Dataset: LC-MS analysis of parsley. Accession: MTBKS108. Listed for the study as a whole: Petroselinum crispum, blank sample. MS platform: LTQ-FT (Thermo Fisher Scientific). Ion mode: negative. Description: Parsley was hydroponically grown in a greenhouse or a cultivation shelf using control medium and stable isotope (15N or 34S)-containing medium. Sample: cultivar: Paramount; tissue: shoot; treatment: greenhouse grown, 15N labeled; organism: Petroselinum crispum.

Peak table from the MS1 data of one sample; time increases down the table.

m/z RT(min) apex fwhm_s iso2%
1243.3003 47.43 1.6e5 16 27
1069.3417 47.43 1.3e5 12 18
649.1399 47.55 4.5e6 17 5
605.1503 47.55 2.7e6 17 4
1299.2887 47.55 8.1e5 13 22
545.1306 47.55 2.1e5 15 3
216.3841 47.55 1.7e5 17 -
573.1831 47.65 1.4e5 17 6
577.2872 47.72 1.1e5 14 -
371.1714 47.85 2.1e5 8 -
431.0981 47.92 1.4e6 14 -
847.2666 47.92 2.6e5 12 7
863.2039 47.92 1.9e5 11 12
735.2136 47.96 1.4e5 13 7
831.3291 47.96 1.4e5 13 6
681.2708 48.00 1.2e5 13 -
1081.2468 48.03 1.4e5 21 -
467.2138 48.06 2.7e5 16 -
201.7203 48.10 2.7e5 9 -
1065.3108 48.10 2.4e5 15 -
605.1503 48.14 7.3e6 51 -
651.1554 48.14 1.3e6 12 4
607.1665 48.14 4.6e5 9 4
1117.3626 48.14 1.9e5 12 18
302.5793 48.14 1.5e5 44 -
975.7208 48.18 2.7e5 46 -
976.2221 48.18 1.0e5 46 -
216.3840 48.22 2.3e5 15 -
324.5706 48.35 1.7e5 46 -
1301.2351 48.35 1.2e5 33 -
1299.2812 48.39 1.1e7 20 23
433.1111 48.39 2.6e5 15 -
649.6435 48.39 2.5e5 20 -
649.6588 48.39 1.5e5 20 -
302.5759 48.39 1.3e5 38 -
433.1066 48.46 1.7e5 20 -
1121.3009 48.46 1.4e5 22 17
433.4413 48.46 1.1e5 20 -
974.2147 48.66 1.2e6 44 -
1299.7911 48.66 1.1e6 39 -
324.5746 48.72 1.6e5 46 -
649.1398 48.76 7.5e6 49 -
216.3841 48.76 2.8e5 35 -
201.7204 48.76 1.8e5 33 -
1179.3428 48.76 1.0e5 13 16
1065.3105 48.80 3.0e5 24 16
529.1934 48.80 1.6e5 15 -
989.2218 48.83 4.2e5 11 -
1314.2938 48.83 3.1e5 9 -
1329.2958 48.87 2.8e6 11 22
1329.8014 48.87 3.9e5 11 7
719.1833 48.87 1.0e5 16 -
1004.2269 48.91 2.2e5 24 -
1344.3063 48.94 2.5e5 18 -
1359.3032 48.98 3.5e6 44 -
1359.8118 48.98 1.7e5 30 -
635.1609 49.02 3.1e6 50 4
1095.3206 49.02 5.0e5 18 20
371.1716 49.02 1.3e5 20 -
831.3294 49.02 1.3e5 16 10
625.3081 49.06 2.5e5 18 5
679.1502 49.24 7.3e6 46 5
1361.3137 49.24 9.8e5 42 9
226.3879 49.24 2.7e5 42 -
1359.2393 49.24 1.8e5 19 16
339.5802 49.24 1.5e5 46 -
339.5759 49.24 1.3e5 49 -
1019.2314 49.27 1.8e5 21 -
681.1664 49.41 3.3e5 12 8
637.1772 49.41 1.3e5 14 6
1107.2826 49.44 1.1e6 18 18
383.1350 49.47 6.2e5 18 -
855.2566 49.47 4.9e5 12 8
681.2700 49.50 8.9e5 14 7
1109.4030 49.50 2.1e5 14 20
1077.2743 49.50 1.7e5 20 15
1361.4230 49.50 1.7e5 18 34
491.2137 49.57 1.4e5 16 3
649.1404 49.70 1.2e6 58 -
1415.3008 49.73 2.8e5 16 29
606.1551 49.73 2.1e5 58 -
1163.2759 49.79 1.1e5 15 20
587.1413 49.83 2.0e5 20 6
1060.2172 49.83 1.5e5 17 -
735.1399 49.87 9.9e6 19 8
647.1607 49.87 2.7e6 19 5
245.0519 49.87 3.8e5 19 -
1471.2906 49.87 3.5e5 13 28
1103.2168 49.87 2.9e5 13 -
367.5759 49.87 2.1e5 19 -
367.5708 49.87 1.8e5 19 -
1385.2914 49.87 1.6e5 24 28
1428.2917 49.87 1.1e5 13 -
565.2145 49.92 1.8e5 15 -
511.1464 49.98 1.4e5 20 -
663.1931 50.04 3.2e5 13 6
605.1512 50.10 7.7e5 58 -
821.2143 50.10 1.7e5 15 10
493.2291 50.23 5.9e5 14 2
447.2238 50.23 4.7e5 18 2
1097.3725 50.23 1.5e5 18 21
245.0518 50.23 1.0e5 14 -
467.2138 50.26 2.1e5 14 -
711.3078 50.30 3.7e5 20 5
691.1512 50.34 2.9e5 18 6
1167.2481 50.50 2.4e5 27 24
776.1518 50.58 1.3e5 16 -
517.6027 50.58 1.2e5 16 -
935.2831 50.58 1.2e5 16 13
1035.2013 50.62 6.6e6 16 16
269.0456 50.62 1.7e6 22 1
473.1089 50.62 1.2e6 22 2
517.0989 50.62 7.4e5 22 3
1253.2490 50.62 2.7e5 22 22
345.0775 50.62 2.5e5 16 -
517.6124 50.62 1.4e5 16 -
1294.2600 50.62 1.2e5 14 -
765.1517 50.69 3.3e5 23 8
965.3298 50.80 2.2e5 14 11
493.2291 50.86 4.0e5 12 2
447.2238 50.86 2.6e5 12 -
501.1618 50.86 1.7e5 19 3
553.2144 50.86 1.5e5 17 6
709.1771 50.92 1.5e5 13 6
735.1767 51.12 4.0e5 15 6
691.1875 51.12 1.3e5 19 7
1065.2152 51.15 5.9e5 17 16
1095.2228 51.19 1.2e6 17 16
299.0563 51.19 6.3e5 22 1
1197.2578 51.19 1.5e5 37 20
635.2556 51.22 3.6e5 17 5
677.1720 51.22 2.9e5 20 6
679.2549 51.29 3.0e5 13 6
547.1089 51.48 1.0e6 20 2
503.1192 51.51 8.4e5 22 2
591.1929 51.62 3.6e5 15 -
677.1718 51.65 2.3e5 20 -
547.2034 51.65 2.2e5 17 3
473.1091 51.69 1.5e5 18 2
599.1982 51.84 1.5e5 19 5
493.2288 52.16 9.1e5 24 1
605.1505 52.20 1.3e6 17 3
447.2234 52.20 9.1e5 25 1
651.1567 52.20 2.2e5 17 5
1197.4251 52.20 1.6e5 14 23
749.1912 52.23 1.6e6 18 6
705.2027 52.23 4.9e5 18 6
647.1618 52.23 2.6e5 18 5
691.1510 52.27 3.3e5 18 7
423.2237 52.33 4.3e5 14 2
469.2293 52.33 2.3e5 12 -
719.2176 52.51 8.4e5 16 7
693.1656 52.58 8.9e5 16 5
649.1771 52.58 4.0e5 18 5
883.2290 52.74 2.4e5 24 10
825.1876 52.86 1.7e5 17 9
533.1750 53.02 1.4e5 17 3
795.1756 53.10 5.3e5 17 8
751.1872 53.10 1.6e5 17 7
447.2236 53.38 2.5e5 17 1
493.2290 53.38 1.8e5 14 2
633.1449 53.75 8.5e5 17 4
589.1557 53.75 5.0e5 17 4
423.2237 53.91 2.0e5 15 1
469.2293 53.91 1.1e5 15 2
653.1499 54.24 8.1e5 16 5
805.2175 54.39 1.5e6 16 9
761.2287 54.39 3.6e5 14 8
579.2298 54.47 1.1e5 14 4
577.2869 54.76 1.2e5 14 3
507.1874 54.83 1.4e5 19 3
623.1395 54.91 2.1e6 16 5
471.1293 55.07 6.5e5 22 2
1081.4122 55.11 1.4e5 32 16
653.1509 55.60 1.6e5 13 5
949.3345 55.60 1.3e5 16 13
577.2874 55.67 1.1e5 15 4
615.1713 55.71 3.9e6 22 5
185.7128 55.71 1.5e5 7 -
205.0608 55.71 1.5e5 20 -
1231.3523 55.75 1.1e5 18 22
1173.3082 55.78 8.3e5 15 21
557.1294 55.89 8.1e6 24 4
1115.2659 55.89 1.7e6 20 20
513.1402 55.89 1.5e6 26 2
185.7128 55.89 3.0e5 19 -
278.5681 55.89 1.7e5 21 -
278.5653 55.89 1.4e5 24 -
1029.2680 56.03 3.2e5 17 17
471.1297 56.10 6.4e5 24 2
1167.4138 56.26 1.3e5 14 18
307.5859 56.36 1.5e5 6 -
307.5860 56.51 4.9e5 13 -
615.1430 56.51 1.0e5 18 11
307.5889 56.55 5.6e5 23 -
410.4635 56.55 3.5e5 19 -
615.1884 56.55 1.0e5 25 -
615.1709 56.58 2.5e7 25 6
1231.3463 56.58 9.3e6 19 23
205.0607 56.58 9.6e5 25 -
615.6898 56.58 2.0e5 19 -
616.1605 56.58 1.1e5 18 -
1295.4581 56.58 1.0e5 13 28
615.6756 56.62 2.4e5 19 -
615.1572 56.62 1.6e5 23 -
1335.3607 56.62 1.3e5 15 26
1231.2906 56.62 1.2e5 20 36
1087.3114 56.66 6.8e5 17 20
469.1512 56.73 2.2e5 52 -
557.1136 56.73 1.2e5 43 -
471.1304 56.76 7.8e5 33 3
307.5899 56.76 3.7e5 8 -
185.7130 56.76 3.4e5 8 -
391.1153 56.76 2.7e5 10 -
1173.3054 56.79 8.3e6 10 17
1029.2692 56.79 1.2e6 19 15
586.6546 56.79 2.0e5 10 -
586.6680 56.79 1.6e5 10 -
1423.3604 56.82 1.2e5 11 -
558.1232 56.86 1.3e5 12 -
1115.2638 56.97 2.6e7 27 21
558.1331 56.97 5.2e6 35 2
371.7667 56.97 1.0e6 27 -
185.7129 56.97 7.4e5 31 -
557.6456 56.97 5.6e5 27 -
278.5682 56.97 4.4e5 33 -
256.5704 56.97 1.4e5 31 -
279.0669 56.97 1.3e5 33 -
513.1402 57.00 5.7e6 35 -
557.6339 57.00 5.2e5 27 -
1394.3393 57.00 4.9e5 25 -
557.1178 57.00 1.5e5 27 -
349.0935 57.00 1.4e5 34 -
1115.2165 57.04 3.9e5 23 27
1115.1940 57.04 1.7e5 25 26
1115.7713 57.04 1.6e5 25 -
186.0474 57.04 1.5e5 18 -
557.1297 57.08 2.0e7 33 -
278.5653 57.08 4.0e5 33 -
1394.8401 57.11 8.5e5 23 8
1395.3421 57.15 6.8e5 23 -
171.0493 57.15 1.7e5 31 -
515.1478 57.15 1.5e5 33 -
256.5730 57.15 1.0e5 35 -
186.0475 57.27 1.4e5 18 -
831.2344 57.48 2.9e5 16 9
925.4798 58.15 1.1e5 13 12
471.1293 58.53 8.0e5 20 2
943.2661 58.53 1.1e5 18 13
733.1966 58.70 8.5e5 17 6
689.2073 58.70 4.2e5 17 5
615.1708 59.21 6.0e5 24 4
933.3182 59.26 1.3e5 16 13
689.2079 59.44 1.1e5 19 5
513.1398 59.83 5.5e5 26 2
557.1295 59.83 4.1e5 26 3
1029.2660 60.46 2.1e5 81 18
1115.2623 60.78 2.5e5 98 17
927.4417 64.23 3.1e5 15 11
693.3321 65.53 2.6e5 18 5
721.3638 72.08 1.1e6 18 8
675.3590 72.08 2.7e5 21 6
531.2805 73.24 5.5e5 19 3
251.0712 73.58 2.2e6 28 1
251.0713 73.89 5.4e5 10 -
293.1757 74.01 2.7e5 10 -
293.1757 74.14 3.9e5 15 1
475.2594 74.88 1.0e5 21 2
727.2381 75.87 1.0e6 17 10
723.3794 76.30 2.4e5 21 6
563.3115 76.59 2.2e5 21 3
477.2748 78.30 3.6e5 22 2
699.3796 79.44 7.3e5 23 6
653.3746 79.44 2.6e5 23 5
477.2749 79.63 5.0e5 23 1
565.3271 80.47 5.4e5 23 3
559.3119 81.06 3.3e5 20 4
565.3271 81.94 1.0e6 22 4
505.3067 81.94 1.1e5 22 2
709.2277 82.30 1.2e5 19 7
431.2434 83.07 1.2e6 25 2
453.2749 83.49 6.8e5 24 1
431.2436 83.90 1.9e5 26 2
541.3272 86.97 7.5e5 31 3
915.4943 91.93 1.1e5 48 12
869.4893 91.93 1.0e5 61 11
679.4058 95.13 8.5e5 37 8
725.4116 95.32 4.7e5 29 9
737.4107 95.86 2.4e5 24 8
919.5200 99.42 1.7e5 25 14
821.4687 100.16 1.7e5 14 10
707.4373 100.59 2.5e5 20 7
753.4422 100.67 3.2e5 20 7
807.4901 101.60 1.8e5 13 10
953.5460 104.40 5.8e5 21 14
336.8586 105.19 2.6e5 7 -
